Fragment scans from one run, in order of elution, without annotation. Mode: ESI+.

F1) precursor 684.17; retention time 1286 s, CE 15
s, 50-100%: 207.03, 341.00, 429.07
m, 10-50%: 147.06, 221.08, 266.99, 281.04, 324.97, 342.01, 343.01, 355.06, 356.06, 400.97, 430.07, 430.08, 431.06, 431.08, 684.17
w, 0-10%: 61.58, 66.20, 87.80, 135.92, 149.06, 150.02, 208.03, 209.02, 223.07, 267.99, 282.04, 401.28, 401.97, 450.73, 474.99, 516.78, 594.48, 627.52

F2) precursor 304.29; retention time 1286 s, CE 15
s, 50-100%: 304.29
m, 10-50%: 76.72, 91.05, 212.23, 217.92, 293.89
w, 0-10%: 68.83, 73.13, 88.10, 129.08, 133.05, 141.04, 144.91, 153.76, 173.03, 200.19, 212.31, 212.48, 213.24, 218.55, 224.58, 232.45, 237.43, 252.03, 261.98, 283.53

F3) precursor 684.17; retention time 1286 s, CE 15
s, 50-100%: 341.01, 429.07
m, 10-50%: 73.05, 147.06, 207.03, 221.08, 266.99, 281.04, 342.01, 343.00, 355.06, 356.06, 357.06, 430.07, 684.17
w, 0-10%: 149.04, 222.08, 225.04, 265.01, 267.99, 268.99, 282.04, 283.04, 324.98, 400.97, 401.97, 431.06, 431.08, 469.24, 489.03, 661.40

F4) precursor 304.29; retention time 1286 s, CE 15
s, 50-100%: 91.05, 304.29
m, 10-50%: 113.66, 166.94, 212.23, 213.23, 235.05, 268.53, 297.85
w, 0-10%: 58.50, 91.25, 92.07, 120.00, 136.07, 156.96, 178.97, 261.59

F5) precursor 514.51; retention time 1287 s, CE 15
s, 50-100%: 422.46, 514.51
m, 10-50%: 103.52, 138.21, 202.94, 233.73, 240.26, 373.22
w, 0-10%: 50.08, 51.92, 62.12, 68.21, 72.45, 74.06, 86.12, 91.05, 99.82, 105.89, 112.29, 123.77, 187.03, 227.21, 258.14, 286.86, 313.45, 327.22, 347.50, 348.08, 423.46, 430.31, 436.25, 438.58, 486.06, 501.22, 504.26, 514.71

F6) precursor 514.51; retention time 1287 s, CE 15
s, 50-100%: 240.26, 514.51, 514.52
m, 10-50%: 165.15, 354.57, 382.84, 409.73, 410.78, 422.45, 422.46, 423.45, 425.14, 459.06, 486.48, 490.69, 499.49, 514.78
w, 0-10%: 51.90, 67.36, 113.78, 121.08, 131.05, 156.91, 225.41, 315.31, 358.91, 365.88, 398.75, 403.03, 423.48, 431.15, 457.95, 468.60, 473.03, 494.34, 511.06

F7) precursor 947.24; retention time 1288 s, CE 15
s, 50-100%: 50.77, 54.80, 55.34, 57.05, 59.21, 62.21, 66.71, 80.34, 84.77, 194.78, 225.42, 238.47, 260.16, 260.23, 307.81, 417.32, 437.39, 442.16, 473.18, 497.19, 512.15, 529.28, 592.79, 613.99, 647.84, 658.93, 664.41, 666.29, 745.46, 775.24, 834.70, 848.33, 849.53, 889.21, 906.55, 947.22

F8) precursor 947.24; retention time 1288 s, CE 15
s, 50-100%: 299.35, 538.40, 836.54, 913.80, 922.86, 944.14
m, 10-50%: 94.94, 177.94, 290.82, 378.51, 402.94, 424.75, 452.10, 458.63, 458.89, 469.30, 471.48, 474.97, 482.45, 484.38, 533.81, 563.95, 579.11, 603.10, 661.24, 683.54, 719.94, 809.74, 836.88, 845.53, 889.37, 911.66, 912.73, 923.70, 930.39, 937.65

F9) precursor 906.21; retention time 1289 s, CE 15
s, 50-100%: 221.08, 281.04, 341.01, 355.06, 429.07, 430.07
m, 10-50%: 56.62, 96.30, 101.07, 104.30, 108.65, 133.62, 147.06, 179.56, 207.03, 214.25, 222.18, 225.04, 266.99, 282.04, 283.04, 326.96, 342.00, 356.06, 357.05, 358.06, 400.97, 429.08, 465.14, 516.68, 616.60, 634.50, 750.64, 818.25, 837.38, 906.22

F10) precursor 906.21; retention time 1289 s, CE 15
s, 50-100%: 221.08, 341.00, 355.06, 429.07
m, 10-50%: 56.34, 149.06, 207.02, 207.03, 222.08, 266.99, 281.04, 282.05, 342.01, 356.06, 357.05, 401.97, 430.07, 431.07, 849.63, 906.21, 906.24
w, 0-10%: 136.45, 147.06, 211.20, 222.07, 268.98, 282.47, 312.10, 343.01, 364.61, 494.99, 521.03, 543.64, 549.99, 718.25, 906.47

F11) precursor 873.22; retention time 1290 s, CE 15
s, 50-100%: 68.48, 333.78, 369.40, 402.46, 419.99, 727.27, 763.73, 772.48, 809.38, 839.95, 857.66, 873.62
m, 10-50%: 52.09, 55.50, 72.55, 73.37, 80.83, 129.76, 132.53, 136.02, 249.22, 337.04, 346.48, 373.91, 429.17, 446.03, 463.29, 555.04, 573.46, 586.65, 680.96, 730.95, 801.20, 820.56, 831.77, 832.19

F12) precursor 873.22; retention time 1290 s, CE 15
s, 50-100%: 214.96, 245.04, 273.96, 367.54, 395.56, 462.38, 521.26, 647.24, 833.80
m, 10-50%: 77.27, 218.43, 282.81, 286.14, 310.54, 313.53, 314.25, 324.95, 333.76, 338.04, 373.33, 428.67, 449.03, 471.93, 508.37, 540.29, 570.12, 600.48, 647.50, 661.13, 684.96, 718.90, 764.21, 777.40, 783.22, 794.51, 855.22

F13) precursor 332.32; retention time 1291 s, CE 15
s, 50-100%: 240.26, 332.32
m, 10-50%: 91.05
w, 0-10%: 68.69, 89.59, 92.06, 147.99, 220.88, 241.26, 241.27, 273.69, 302.78

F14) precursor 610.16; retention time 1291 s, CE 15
s, 50-100%: 221.08, 266.99, 281.04, 355.06
m, 10-50%: 147.06, 222.08, 267.99, 282.04, 356.06, 400.97, 610.16
w, 0-10%: 73.05, 207.02, 223.08, 265.01, 267.98, 268.99, 283.03, 327.96, 341.00, 357.05, 357.06, 384.94, 384.95, 401.96, 401.97, 415.02, 490.03

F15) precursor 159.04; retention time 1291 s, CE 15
s, 50-100%: 101.00

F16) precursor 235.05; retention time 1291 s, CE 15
s, 50-100%: 73.05, 121.49, 169.07
m, 10-50%: 130.10, 130.73, 136.36, 138.95, 190.98, 207.06

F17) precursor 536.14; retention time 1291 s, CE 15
s, 50-100%: 281.04
m, 10-50%: 147.06, 282.04, 283.04, 326.96, 327.96
w, 0-10%: 131.03, 148.06, 207.02, 223.06, 248.99, 249.98, 265.01, 284.04, 306.24, 309.18, 310.27, 341.00, 343.00, 415.02, 416.02

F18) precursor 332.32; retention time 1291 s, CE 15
s, 50-100%: 240.26, 332.32
m, 10-50%: 91.05, 241.27
w, 0-10%: 159.04, 190.98

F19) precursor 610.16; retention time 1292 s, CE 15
s, 50-100%: 221.08, 266.99, 355.06
m, 10-50%: 147.06, 222.08, 267.99, 281.04, 282.04, 326.96, 356.06, 357.06, 400.97, 401.97, 415.02, 610.15
w, 0-10%: 73.05, 149.06, 207.03, 222.07, 223.07, 266.01, 268.99, 283.04, 327.95, 337.11, 341.01, 357.05, 358.06, 384.94, 402.97, 456.31, 588.30

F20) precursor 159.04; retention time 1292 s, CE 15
s, 50-100%: 84.81, 103.00, 109.37, 127.16, 129.03, 130.04, 159.06
m, 10-50%: 143.07

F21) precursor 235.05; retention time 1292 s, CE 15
s, 50-100%: 81.07, 222.10, 235.05
m, 10-50%: 85.62, 138.95, 159.04

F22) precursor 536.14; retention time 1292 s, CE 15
s, 50-100%: 281.04
m, 10-50%: 147.06, 149.04, 265.01, 282.05, 283.04, 326.95, 327.95
w, 0-10%: 136.01, 148.06, 149.06, 151.04, 207.03, 248.98, 265.00, 266.95, 284.32, 327.96, 341.01, 415.02, 417.02

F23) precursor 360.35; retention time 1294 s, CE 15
s, 50-100%: 360.35
m, 10-50%: 50.62, 91.05, 268.29
w, 0-10%: 50.40, 54.50, 59.35, 70.96, 75.05, 79.56, 82.79, 85.66, 91.72, 115.55, 129.00, 134.65, 141.29, 144.94, 161.21, 162.36, 177.03, 179.50, 180.30, 181.40, 189.49, 195.13, 204.14, 221.75, 269.30, 301.90, 309.28, 314.76, 323.94, 339.32, 344.81, 349.85

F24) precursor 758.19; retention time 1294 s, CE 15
s, 50-100%: 281.04, 341.01
m, 10-50%: 73.05, 147.06, 221.08, 282.04, 283.04, 326.95, 342.00, 343.00, 355.05, 415.02, 429.07, 503.08, 758.19
w, 0-10%: 148.06, 207.02, 207.03, 208.03, 222.08, 266.99, 267.99, 284.04, 295.09, 324.97, 355.06, 356.06, 357.05, 416.01, 429.08, 430.07, 504.09

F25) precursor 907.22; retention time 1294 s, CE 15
s, 50-100%: 221.08, 281.04, 341.01, 355.06, 429.07, 907.23
m, 10-50%: 73.05, 112.36, 147.06, 207.03, 207.03, 208.02, 222.08, 223.08, 266.99, 282.04, 295.10, 296.10, 342.00, 342.98, 343.00, 355.05, 356.06, 357.06, 358.06, 400.96, 415.02, 417.01, 430.07, 431.07, 431.08, 562.63, 564.06, 590.10, 687.55, 907.20

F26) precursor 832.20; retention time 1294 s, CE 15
s, 50-100%: 221.08, 281.04, 355.06
m, 10-50%: 147.06, 207.03, 266.99, 282.04, 326.96, 341.00, 342.00, 356.06, 357.06, 415.02, 429.07, 832.20
w, 0-10%: 73.05, 148.06, 149.04, 208.03, 222.08, 265.01, 268.99, 283.04, 326.95, 344.59, 400.97, 416.02, 417.02, 460.93, 503.08, 504.09, 832.24

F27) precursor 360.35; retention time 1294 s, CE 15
s, 50-100%: 268.29, 360.35
m, 10-50%: 91.05, 269.29
w, 0-10%: 91.16, 92.06, 150.56, 211.14, 268.80, 279.13, 282.97, 287.92, 319.21, 349.64, 360.18

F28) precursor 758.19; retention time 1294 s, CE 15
s, 50-100%: 281.04
m, 10-50%: 147.06, 207.03, 221.08, 282.04, 283.04, 341.01, 355.06, 415.02, 503.08, 758.18
w, 0-10%: 147.07, 149.04, 207.02, 208.03, 222.08, 266.99, 325.98, 326.95, 327.95, 342.01, 416.02, 429.07, 430.07, 431.07, 504.08, 505.08

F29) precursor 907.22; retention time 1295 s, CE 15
s, 50-100%: 221.08, 281.04, 341.01, 342.01, 355.06, 356.06, 429.07, 907.21
m, 10-50%: 73.05, 147.06, 207.03, 222.08, 223.08, 266.99, 282.04, 283.04, 295.77, 327.95, 341.13, 343.01, 356.06, 357.06, 358.06, 415.02, 429.08, 430.07, 431.07, 431.08, 489.04, 907.23
w, 0-10%: 283.05, 326.95, 402.97, 415.01, 430.08, 491.04

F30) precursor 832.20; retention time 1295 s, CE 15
s, 50-100%: 281.04, 355.05, 356.06
m, 10-50%: 207.03, 221.08, 266.99, 267.99, 282.05, 283.04, 341.01, 357.05, 429.07, 832.20
w, 0-10%: 149.04, 207.02, 222.07, 222.08, 299.06, 326.96, 343.00, 343.00, 344.97, 355.95, 400.97, 401.97, 402.96, 505.09

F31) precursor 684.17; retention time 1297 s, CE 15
s, 50-100%: 341.01
m, 10-50%: 147.06, 207.02, 207.03, 221.08, 266.99, 281.04, 324.97, 342.01, 343.00, 355.06, 429.07, 430.07, 431.07, 684.17
w, 0-10%: 73.05, 149.04, 208.03, 209.02, 222.08, 222.08, 238.58, 265.01, 267.99, 282.04, 285.00, 356.05, 356.06, 357.05, 357.06, 359.02, 400.97, 401.97, 431.08, 652.11

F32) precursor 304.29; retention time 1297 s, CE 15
s, 50-100%: 91.05, 304.29
m, 10-50%: 84.08, 212.23, 304.27
w, 0-10%: 65.04, 171.14, 190.98, 205.02, 212.69, 249.22

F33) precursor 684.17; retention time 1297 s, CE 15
s, 50-100%: 341.00, 429.07
m, 10-50%: 73.05, 147.06, 207.03, 221.07, 221.08, 222.08, 266.99, 281.04, 324.98, 342.01, 343.00, 355.06, 356.05, 400.97, 430.07, 684.17
w, 0-10%: 207.02, 208.03, 250.96, 267.99, 268.99, 282.04, 283.04, 326.97, 344.00, 356.06, 357.05, 431.07

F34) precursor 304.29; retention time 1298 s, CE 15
s, 50-100%: 212.23, 304.29
m, 10-50%: 58.07, 91.05, 202.06, 213.23, 214.24, 252.93, 304.29
w, 0-10%: 65.04, 91.24, 117.00, 270.21, 288.16

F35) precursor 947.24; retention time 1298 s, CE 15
s, 50-100%: 96.72, 112.10, 116.93, 124.73, 136.61, 147.81, 167.74, 170.31, 182.49, 236.94, 247.23, 301.42, 398.74, 445.87, 446.73, 492.59, 498.53, 532.47, 533.19, 534.04, 574.92, 611.84, 679.43, 799.39, 833.20, 848.36, 855.81, 857.40, 867.16, 877.80, 878.80, 886.45, 898.57, 905.97, 927.53, 933.36

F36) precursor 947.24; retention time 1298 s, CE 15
s, 50-100%: 110.01, 260.40, 431.78, 453.79, 631.22, 685.22, 713.85, 739.26, 760.88, 775.53
m, 10-50%: 62.09, 264.40, 264.82, 280.09, 357.25, 359.92, 367.24, 422.45, 425.93, 473.24, 497.03, 519.59, 531.17, 546.16, 554.21, 566.37, 627.50, 654.17, 696.44, 707.22, 755.66, 792.30, 844.62, 881.85, 893.46, 942.09

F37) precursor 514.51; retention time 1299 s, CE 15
s, 50-100%: 422.45, 514.52
m, 10-50%: 66.02, 81.72, 84.72, 88.56, 93.68, 96.66, 96.68, 129.13, 141.08, 141.76, 149.43, 162.23, 177.46, 240.27, 257.68, 309.51, 316.32, 342.88, 344.76, 345.27, 346.56, 371.48, 375.11, 384.74, 387.71, 422.46, 423.46, 424.47, 429.67, 439.68, 450.30, 481.28, 491.84, 514.50

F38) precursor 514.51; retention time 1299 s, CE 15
s, 50-100%: 514.51
m, 10-50%: 240.26, 422.45, 423.46, 450.78
w, 0-10%: 90.91, 176.14, 211.41, 216.32, 237.18, 260.91, 263.64, 266.75, 283.19, 287.08, 295.07, 300.65, 323.84, 345.78, 357.03, 362.03, 375.27, 381.98, 422.46, 424.47, 432.31, 432.48, 449.61, 458.91, 462.43, 464.61, 468.05, 470.21, 486.86, 498.38, 514.79

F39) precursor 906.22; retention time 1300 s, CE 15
s, 50-100%: 207.03, 221.08, 281.04, 341.01, 355.06, 429.07, 430.07, 906.21
m, 10-50%: 105.62, 115.50, 126.38, 147.06, 206.25, 210.90, 229.20, 239.82, 266.99, 282.04, 283.04, 342.00, 343.00, 356.05, 357.05, 360.58, 402.49, 431.06, 431.07, 454.52, 603.37, 618.69, 635.45, 767.45, 784.31, 801.61, 864.72, 906.23

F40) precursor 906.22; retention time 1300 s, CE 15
s, 50-100%: 221.08, 281.04, 341.00, 355.06, 429.07, 906.22
m, 10-50%: 147.06, 207.03, 208.02, 222.08, 266.99, 282.04, 341.01, 342.00, 343.00, 344.00, 356.06, 357.05, 401.98, 415.02, 416.02, 430.07, 431.07, 503.08, 542.27, 881.08
w, 0-10%: 164.43, 209.03, 283.04, 296.10, 578.48, 601.69, 782.81, 830.78, 881.50, 896.96

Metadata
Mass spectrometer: Waters SYNAPT G2-S
